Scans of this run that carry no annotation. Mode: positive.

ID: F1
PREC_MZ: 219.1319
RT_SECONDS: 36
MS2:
81.0722(6)
86.0985(21)
90.0417(4)
116.0359(7)
120.0778(4)
124.0676(5)
132.1009(83)
136.0780(5)
142.0938(8)
153.0275(5)
173.1252(39)
177.9336(5)
182.9899(6)
197.0087(4)
201.1185(8)
202.1116(9)
207.9638(7)
219.1304(100)
END

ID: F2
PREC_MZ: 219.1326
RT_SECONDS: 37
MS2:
86.0997(18)
90.0570(7)
105.0233(5)
125.9850(5)
132.1015(54)
139.0644(5)
143.1204(5)
151.0468(4)
163.0157(6)
173.1286(42)
175.0590(5)
175.0863(7)
194.9408(8)
201.1180(16)
202.0707(8)
202.1093(11)
208.0674(5)
219.1313(100)
END

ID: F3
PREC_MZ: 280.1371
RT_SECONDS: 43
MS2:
86.0994(6)
116.0722(36)
121.0650(5)
127.0092(3)
132.0671(4)
133.0314(4)
136.0395(4)
136.0751(100)
147.0458(4)
150.0578(14)
152.0528(5)
153.1576(3)
158.0778(4)
182.0807(5)
185.0287(4)
199.1408(4)
241.0842(4)
262.0912(13)
END

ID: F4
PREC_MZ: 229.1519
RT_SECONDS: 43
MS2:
86.0997(48)
109.0276(8)
116.0683(13)
119.0905(8)
120.0826(18)
128.9543(7)
130.0937(7)
159.9768(13)
163.9368(8)
169.9923(8)
173.1303(7)
176.1436(9)
186.9560(7)
193.7849(9)
204.9584(13)
216.9958(7)
225.0816(12)
229.1506(100)
END

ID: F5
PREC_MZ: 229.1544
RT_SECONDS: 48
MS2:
86.0976(80)
105.0353(8)
116.0720(92)
142.9623(11)
151.0226(12)
156.0720(12)
179.0101(11)
179.0288(9)
181.9490(11)
186.9546(12)
190.0021(9)
196.0295(8)
198.1296(10)
200.9938(10)
204.9645(22)
205.0384(8)
218.0185(8)
229.1525(100)
END

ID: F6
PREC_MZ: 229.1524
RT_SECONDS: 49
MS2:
86.0716(8)
86.0978(71)
114.9706(12)
116.0716(65)
143.9507(5)
148.9778(6)
163.9395(6)
164.9652(8)
174.0169(5)
181.9535(10)
186.9632(6)
187.1138(5)
187.9216(7)
203.0188(6)
204.9613(5)
205.9650(6)
213.0761(5)
229.1553(100)
END

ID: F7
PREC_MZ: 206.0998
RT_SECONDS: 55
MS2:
115.0540(2)
117.0591(2)
117.0691(2)
118.0648(14)
119.0672(2)
130.0653(4)
131.0733(1)
132.0798(5)
142.0635(3)
143.0736(3)
144.0799(15)
146.0596(38)
147.0605(3)
159.0909(10)
170.0608(5)
188.0694(100)
189.0724(14)
190.0791(2)
END

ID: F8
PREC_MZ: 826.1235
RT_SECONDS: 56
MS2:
189.0725(6)
205.0965(19)
236.8638(6)
269.9772(7)
338.1045(6)
393.9665(6)
395.9646(8)
432.9669(6)
436.0461(6)
438.4193(6)
473.0499(8)
558.9585(7)
592.5729(6)
621.9319(6)
622.0303(100)
623.0386(12)
634.9191(6)
643.5291(6)
END

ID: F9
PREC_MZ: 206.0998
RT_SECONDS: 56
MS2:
115.0540(3)
117.0580(2)
118.0663(11)
130.0643(3)
132.0803(4)
142.0654(2)
143.0712(5)
144.0802(12)
146.0591(44)
147.0647(5)
159.0897(9)
160.0736(1)
160.0954(1)
170.0584(7)
188.0693(100)
189.0715(10)
190.0740(1)
206.0966(2)
END

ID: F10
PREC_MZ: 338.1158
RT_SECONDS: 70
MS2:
114.0524(8)
120.0668(7)
120.0801(7)
130.0654(100)
131.0688(16)
231.9882(7)
233.0225(7)
243.9605(7)
250.0070(8)
260.9700(8)
284.0466(9)
293.9841(8)
300.1746(8)
304.1242(8)
307.6799(9)
318.1609(7)
325.1212(8)
331.2062(10)
END

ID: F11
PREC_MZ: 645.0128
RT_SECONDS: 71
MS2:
263.0281(19)
348.1137(45)
349.1209(18)
374.1031(20)
428.3759(19)
443.0619(27)
445.1774(17)
448.0630(23)
498.9970(23)
504.1489(21)
512.6566(20)
519.1310(31)
553.0025(21)
562.5343(23)
567.9437(19)
585.9904(25)
596.7292(24)
645.0070(100)
END

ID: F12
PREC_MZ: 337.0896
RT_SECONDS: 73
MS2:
107.0876(8)
116.0721(10)
130.0644(100)
153.0619(10)
157.0594(10)
203.0931(13)
225.0455(13)
233.8572(9)
239.0667(10)
249.8888(11)
282.1562(9)
284.3181(10)
287.0428(9)
294.9618(9)
312.9389(9)
321.3089(12)
325.0224(10)
331.2118(12)
END

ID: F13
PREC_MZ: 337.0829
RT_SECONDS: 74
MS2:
101.0102(33)
130.0630(100)
138.0540(27)
147.9925(52)
153.0517(24)
193.0752(25)
201.0394(27)
204.1131(26)
207.0563(33)
244.0397(24)
248.1454(39)
273.1293(25)
296.8474(26)
297.0630(30)
299.0282(55)
319.0212(31)
330.0395(25)
332.2107(36)
END

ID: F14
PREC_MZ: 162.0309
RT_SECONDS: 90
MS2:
80.9462(39)
81.0743(43)
116.0503(100)
117.9872(61)
136.0361(35)
138.0481(47)
146.0768(39)
153.0267(61)
162.0279(63)
END

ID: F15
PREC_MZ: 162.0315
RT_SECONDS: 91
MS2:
116.9728(40)
120.9784(34)
129.0004(32)
135.0637(62)
144.0470(86)
146.0556(35)
148.0323(100)
END

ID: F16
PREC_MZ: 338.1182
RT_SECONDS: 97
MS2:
116.0628(20)
130.0670(100)
133.0466(17)
163.0563(17)
164.0791(19)
176.0695(34)
194.0248(15)
221.2269(18)
224.1580(27)
247.8838(17)
266.0946(16)
267.9288(27)
270.9670(20)
292.9935(24)
309.0550(19)
315.9655(25)
319.9523(15)
330.8223(23)
END

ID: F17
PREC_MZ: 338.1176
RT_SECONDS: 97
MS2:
79.0559(9)
130.0653(100)
131.0665(21)
176.0685(10)
191.9378(8)
207.0472(7)
215.0266(8)
219.7688(10)
220.0473(10)
234.2292(9)
302.9491(12)
309.1495(12)
315.0237(9)
316.6829(8)
327.9959(8)
329.1481(7)
330.1529(8)
332.8657(12)
END

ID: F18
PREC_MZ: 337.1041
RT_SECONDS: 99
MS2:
83.0274(7)
130.0668(34)
131.0723(9)
146.0587(5)
179.0326(5)
180.9310(5)
253.9199(4)
255.9824(5)
265.9152(6)
267.9084(4)
292.0041(5)
297.9862(6)
313.2007(4)
317.1786(6)
328.0391(5)
330.9276(6)
331.2046(5)
337.1009(100)
END

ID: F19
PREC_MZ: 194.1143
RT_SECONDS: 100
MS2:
84.9603(7)
88.0435(6)
133.9247(7)
135.0452(28)
136.0505(7)
140.0009(9)
146.9583(7)
147.0058(11)
150.9946(13)
152.0686(7)
152.9744(12)
166.0293(6)
170.0441(8)
170.9683(12)
172.9499(6)
174.0036(6)
194.1169(100)
END

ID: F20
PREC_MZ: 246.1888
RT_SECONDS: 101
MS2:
86.0978(100)
112.9925(8)
115.9556(9)
130.9800(6)
132.0983(7)
146.0081(8)
155.1147(15)
162.0673(5)
191.0241(6)
199.1819(6)
200.8845(8)
217.0770(9)
219.0237(5)
222.9278(8)
222.9987(5)
223.0602(10)
224.9105(5)
225.0437(5)
END

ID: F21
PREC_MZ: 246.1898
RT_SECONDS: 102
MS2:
86.0992(100)
87.0988(6)
87.8872(5)
99.9887(5)
100.0576(6)
132.1012(16)
158.0918(11)
172.9162(7)
192.0860(5)
195.0211(10)
199.1035(6)
214.0847(7)
217.1865(6)
224.0365(6)
232.0561(6)
233.0722(6)
241.9295(9)
246.1918(13)
END

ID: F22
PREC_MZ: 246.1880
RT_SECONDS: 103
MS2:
86.0984(100)
87.0992(11)
165.9878(8)
171.0359(5)
174.8739(4)
182.9529(6)
199.1742(5)
200.0999(5)
203.0760(8)
219.0150(5)
221.0663(5)
228.1457(4)
237.0856(6)
END

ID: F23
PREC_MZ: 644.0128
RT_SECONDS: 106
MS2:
213.1181(9)
232.9784(7)
261.0080(7)
377.2090(9)
379.2451(13)
391.1544(7)
392.8661(8)
431.3378(8)
433.8703(7)
447.3744(9)
525.6385(10)
526.9642(8)
532.2101(7)
532.7106(10)
540.5471(9)
558.0488(8)
582.2787(8)
644.0118(100)
END

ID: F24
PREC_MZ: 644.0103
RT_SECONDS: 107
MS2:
83.0238(6)
268.1782(8)
279.0271(7)
281.1265(7)
292.9373(7)
317.1387(8)
351.0285(6)
400.3427(7)
440.1659(7)
493.1252(8)
505.6029(7)
508.4850(7)
540.0305(10)
559.8844(8)
581.0347(7)
641.0153(7)
641.3517(9)
644.0096(100)
END

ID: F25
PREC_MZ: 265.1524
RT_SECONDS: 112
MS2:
104.0579(4)
118.0387(6)
120.0796(4)
136.9901(4)
143.1203(5)
145.0274(25)
164.9854(4)
166.0865(38)
172.8502(6)
177.0539(100)
178.0502(6)
193.0358(6)
199.1143(5)
210.9001(7)
219.1498(8)
248.1335(6)
263.1392(6)
265.1530(75)
END

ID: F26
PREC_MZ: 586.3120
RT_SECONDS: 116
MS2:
125.0691(5)
156.0817(6)
199.1044(12)
217.0952(8)
217.1174(31)
218.1194(15)
237.1219(9)
244.1349(11)
314.1729(100)
325.0446(6)
333.1841(5)
410.9467(7)
415.2160(14)
443.8510(6)
445.9602(6)
495.1178(6)
565.3377(7)
586.3151(22)
END

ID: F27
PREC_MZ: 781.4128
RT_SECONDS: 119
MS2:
154.8172(10)
169.0961(12)
187.1073(65)
199.0914(13)
229.1126(10)
258.1418(17)
278.8077(10)
355.1945(22)
356.1968(14)
367.1893(12)
368.2048(20)
553.2973(23)
594.8316(11)
596.3112(10)
622.0217(15)
635.3126(14)
668.8222(10)
781.4111(100)
END

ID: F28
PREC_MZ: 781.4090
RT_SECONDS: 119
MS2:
187.1062(49)
199.1054(15)
201.1250(22)
229.1173(12)
270.1450(5)
278.1508(6)
355.1941(29)
356.2002(19)
367.1961(12)
488.1338(6)
526.2343(8)
534.0570(5)
553.2967(9)
554.2943(13)
595.3090(9)
725.8793(6)
779.7438(5)
781.4146(100)
END

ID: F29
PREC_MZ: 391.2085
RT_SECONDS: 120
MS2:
169.1399(8)
171.0904(8)
187.1071(100)
199.1011(21)
199.1238(15)
201.1214(12)
214.9853(9)
230.1231(9)
247.0432(9)
278.1027(8)
332.8828(12)
342.6905(10)
344.0708(11)
346.0082(9)
355.2048(12)
368.1931(9)
381.2126(9)
389.2339(9)
END

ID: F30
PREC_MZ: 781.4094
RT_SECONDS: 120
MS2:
169.0951(6)
171.1129(15)
181.0940(8)
187.0831(6)
187.1088(41)
199.1033(8)
229.1167(13)
252.1310(5)
279.1513(7)
355.1938(17)
356.1947(5)
367.1952(11)
368.2018(5)
535.2766(5)
553.3013(18)
622.0312(6)
779.9079(5)
781.4147(100)
END

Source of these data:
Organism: Homo sapiens
Acquired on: impact
Study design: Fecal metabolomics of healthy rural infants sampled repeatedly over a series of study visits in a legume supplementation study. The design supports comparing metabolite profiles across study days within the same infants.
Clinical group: healthy
Material: feces
Time: day 12
Extract: ethanol-water (9:1)
Method: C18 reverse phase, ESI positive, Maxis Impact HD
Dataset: Malawi Legume Study
Keywords: Stool, metabolomics
